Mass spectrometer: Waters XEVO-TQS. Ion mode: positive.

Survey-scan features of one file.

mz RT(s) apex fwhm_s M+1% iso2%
112.957 326 3.5e7 12 - -
113.209 326 3.4e7 10 - -
112.831 326 3.3e7 12 - -
201.206 326 3.3e7 14 - -
112.894 326 3.2e7 12 - -
201.017 326 2.9e7 14 32 -
200.765 326 2.8e7 14 - -
113.398 326 2.3e7 10 - -
95.117 326 1.9e7 12 - -
200.576 326 1.7e7 14 - -
112.579 326 1.6e7 10 - -
94.865 326 1.5e7 24 - -
95.244 326 1.4e7 26 - -
94.802 326 1.3e7 26 - -
111.192 326 7.1e6 18 - -
110.688 326 5.1e6 16 - -
110.814 326 4.8e6 16 - -
487.724 326 4.1e6 34 - -
83.329 326 3.8e6 10 - -
113.020 328 3.7e7 12 - -
215.262 328 3.5e7 14 - -
113.272 328 3.4e7 10 - -
215.199 328 3.2e7 16 - -
112.768 328 3.1e7 10 - -
214.821 328 3.1e7 14 - -
112.705 328 3.1e7 12 - -
214.884 328 3.0e7 14 - -
113.335 328 3.0e7 10 - -
214.758 328 2.9e7 14 - -
214.695 328 2.8e7 14 - -
112.642 328 2.6e7 10 - -
95.180 328 1.8e7 10 - -
94.928 328 1.7e7 10 - -
94.739 328 1.7e7 10 - -
95.054 328 1.7e7 26 - -
95.307 328 1.7e7 26 - -
94.991 328 1.5e7 26 - -
94.676 328 1.5e7 26 - -
95.370 328 1.4e7 12 - -
94.613 328 1.3e7 10 - -
